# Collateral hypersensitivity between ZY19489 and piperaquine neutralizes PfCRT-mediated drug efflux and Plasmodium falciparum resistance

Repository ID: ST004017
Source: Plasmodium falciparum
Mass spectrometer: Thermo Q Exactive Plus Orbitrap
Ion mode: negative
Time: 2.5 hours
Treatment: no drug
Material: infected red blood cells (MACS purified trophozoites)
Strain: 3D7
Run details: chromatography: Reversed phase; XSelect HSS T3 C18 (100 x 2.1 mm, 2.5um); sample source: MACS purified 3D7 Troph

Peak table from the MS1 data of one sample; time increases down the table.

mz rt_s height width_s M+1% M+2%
353.050 1091 1.1e5 5 24 -
320.158 1091 7.1e4 5 - -
318.142 1091 6.5e4 6 - -
254.177 1092 1.5e5 11 15 -
568.508 1092 1.2e5 6 36 -
541.424 1092 1.0e5 5 32 -
344.282 1092 9.7e4 6 - -
517.423 1092 9.6e4 5 31 -
482.207 1092 9.5e4 7 - -
459.293 1092 8.5e4 6 - -
526.460 1092 5.9e4 6 - -
285.256 1092 5.9e4 5 - -
511.413 1092 1.8e5 6 32 -
591.510 1092 1.7e5 5 46 -
257.188 1092 1.5e5 9 15 -
404.301 1092 1.2e5 8 - -
542.455 1092 1.1e5 5 35 -
541.351 1092 9.4e4 5 26 -
330.266 1092 8.2e4 8 - -
527.408 1092 7.7e4 7 31 -
460.289 1092 6.6e4 6 - -
304.177 1092 6.5e4 11 - -
584.503 1092 6.1e4 6 37 -
432.220 1092 5.9e4 6 - -
285.254 1092 5.9e4 6 - -
403.304 1092 5.8e4 8 - -
366.264 1093 5.9e5 8 22 -
347.169 1093 3.4e5 7 10 25
317.209 1093 2.8e5 7 19 -
443.387 1093 2.3e5 6 28 -
339.182 1093 1.8e5 6 22 -
388.293 1093 1.5e5 7 21 -
514.460 1093 1.2e5 5 - -
399.204 1093 8.7e4 5 - -
543.439 1093 8.5e4 6 35 -
360.294 1093 7.6e4 6 - -
418.277 1093 6.6e4 6 - -
255.125 1093 6.6e4 6 - -
399.288 1093 6.1e4 7 - -
527.444 1093 2.5e5 5 34 -
485.325 1093 1.9e5 4 25 -
278.154 1093 1.4e5 6 - -
318.193 1093 1.0e5 8 - -
653.561 1093 8.3e4 5 47 -
320.237 1093 7.3e4 6 - -
541.387 1093 7.0e4 4 - -
289.213 1094 3.8e5 7 13 -
347.205 1094 3.1e5 5 13 27
285.259 1094 1.3e5 7 - -
485.361 1094 1.2e5 5 32 -
352.248 1094 1.0e5 9 - -
355.225 1094 7.8e4 29 - -
529.424 1094 6.5e4 9 - -
553.460 1094 5.8e4 5 - -
414.299 1094 5.7e4 8 - -
466.330 1094 1.7e5 5 29 -
508.413 1094 1.0e5 5 35 -
466.294 1095 2.2e5 5 28 -
471.345 1095 1.9e5 5 27 -
259.122 1095 1.3e5 4 - -
268.193 1096 2.0e5 7 17 -
447.299 1096 1.5e5 5 24 -
398.178 1096 9.5e4 6 - -
274.167 1096 5.5e5 6 15 -
312.183 1096 5.3e5 7 16 -
497.434 1096 1.3e5 9 - -
297.183 1096 1.1e5 10 - -
369.277 1096 8.1e4 8 - -
314.271 1096 6.9e4 9 - -
342.172 1096 6.2e4 7 - -
279.209 1096 6.0e4 23 - -
264.138 1097 2.1e5 5 13 35
565.461 1097 1.8e5 6 34 -
355.262 1097 1.2e5 23 - -
399.174 1097 9.9e4 6 - -
383.257 1097 8.5e4 7 - -
453.444 1097 1.6e5 6 28 -
316.170 1097 1.5e5 5 19 30
334.186 1097 7.8e4 5 - -
329.171 1097 6.0e4 4 - -
316.214 1098 2.6e5 9 17 -
387.324 1098 7.0e4 5 - -
279.144 1099 7.0e4 5 - -
399.361 1099 9.8e4 6 - -
439.320 1100 3.2e5 6 23 -
403.173 1100 2.3e5 8 - -
298.944 1100 2.2e5 4 - -
539.335 1100 1.3e5 8 28 -
415.194 1100 7.0e4 11 - -
402.177 1100 6.7e4 4 - -
456.345 1100 6.4e4 9 - -
468.309 1100 4.3e5 4 25 -
330.178 1100 3.4e5 14 - -
404.170 1100 2.1e5 9 16 -
309.152 1100 1.1e5 14 - -
468.346 1100 9.3e4 20 - -
452.315 1100 7.1e4 9 - -
470.297 1100 5.9e4 6 - -
525.356 1101 4.5e5 7 32 -
284.151 1101 2.3e5 6 16 -
457.329 1101 2.0e5 6 25 -
473.325 1101 1.9e5 9 28 -
386.256 1101 1.6e5 8 23 -
499.304 1101 1.5e5 8 - -
400.272 1101 1.5e5 5 19 -
497.325 1101 1.1e5 8 25 -
497.361 1101 1.1e5 23 - -
436.320 1101 7.6e4 8 - -
479.314 1101 6.5e4 6 - -
481.293 1101 6.4e4 6 - -
761.620 1101 6.3e4 4 - -
441.299 1101 6.1e4 23 - -
511.340 1102 1.6e5 7 22 -
609.324 1102 1.6e5 5 - -
262.122 1102 1.5e5 8 - -
400.235 1102 9.8e4 9 - -
449.305 1102 8.1e4 6 - -
513.283 1102 7.3e4 5 - -
326.071 1102 6.2e4 6 - -
527.408 1102 5.8e4 9 - -
480.346 1102 5.5e5 5 31 5
424.093 1102 5.3e5 8 14 -
360.163 1102 5.2e5 8 13 -
610.320 1102 4.0e5 6 - -
611.315 1102 3.7e5 6 27 -
332.176 1102 2.9e5 3 - -
469.293 1102 2.1e5 7 - -
567.308 1102 1.7e5 6 34 33
484.340 1102 1.3e5 8 - -
566.313 1102 1.3e5 5 - -
413.308 1102 1.2e5 6 - -
724.416 1102 1.2e5 6 41 -
374.178 1102 1.1e5 7 - -
358.170 1102 1.0e5 7 - -
256.229 1102 9.3e4 9 - -
537.356 1102 8.4e4 12 - -
580.435 1102 8.3e4 8 39 -
454.328 1102 8.1e4 8 - -
483.309 1102 7.9e4 9 - -
459.309 1102 6.3e4 9 - -
453.559 1102 6.2e4 4 - -
252.125 1102 5.7e4 12 - -
434.304 1103 4.8e5 6 23 -
359.166 1103 3.9e5 8 - -
443.315 1103 3.9e5 6 29 -
322.134 1103 2.5e5 11 - -
470.325 1103 2.3e5 8 - -
540.367 1103 2.0e5 7 33 -
485.342 1103 1.7e5 6 22 -
524.372 1103 1.6e5 8 27 -
366.141 1103 1.3e5 11 - -
526.388 1103 1.2e5 10 31 -
493.330 1103 1.1e5 8 31 -
439.283 1103 1.0e5 8 29 -
324.123 1103 9.8e4 8 - -
261.171 1103 8.8e4 7 - -
541.351 1103 8.6e4 9 - -
373.182 1103 7.7e4 7 - -
416.190 1103 6.9e4 12 - -
566.456 1103 6.7e4 9 38 -
454.315 1103 5.9e4 4 - -
471.309 1103 3.7e5 6 28 -
485.325 1103 2.1e5 6 25 -
452.268 1104 3.3e5 5 23 -
451.320 1104 1.8e5 6 31 70
538.351 1104 1.2e5 6 28 -
482.361 1104 9.6e4 9 29 -
553.351 1104 9.2e4 6 - -
415.211 1104 5.8e4 8 - -
529.350 1104 9.2e4 8 - -
334.167 1104 7.6e4 9 - -
495.346 1105 2.1e5 10 28 -
538.388 1105 8.9e4 9 32 -
275.170 1105 7.6e4 7 - -
364.161 1105 6.1e4 5 - -
338.271 1106 3.1e5 6 20 -
303.194 1106 1.4e5 8 - -
510.393 1106 1.0e5 11 35 -
364.197 1106 9.2e4 5 - -
533.395 1106 8.0e4 10 - -
512.372 1106 7.5e4 10 - -
284.269 1106 7.0e4 8 - -
282.136 1106 6.5e4 13 - -
523.340 1106 4.4e5 9 31 -
294.133 1106 8.8e4 24 - -
555.331 1106 7.4e4 5 35 -
555.367 1106 6.6e4 7 - -
402.213 1108 4.2e5 5 15 -
401.216 1108 1.9e5 6 15 33
483.346 1108 1.7e5 5 22 -
593.383 1108 1.5e5 5 33 -
255.172 1108 1.3e5 10 - -
489.296 1108 1.2e5 5 28 -
430.205 1108 7.3e4 5 - -
429.209 1108 6.7e4 4 - -
481.330 1109 2.4e5 5 28 -
322.165 1109 1.3e5 5 - -
336.150 1109 1.1e5 5 - -
358.278 1109 8.9e4 5 - -
344.194 1109 8.5e4 5 - -
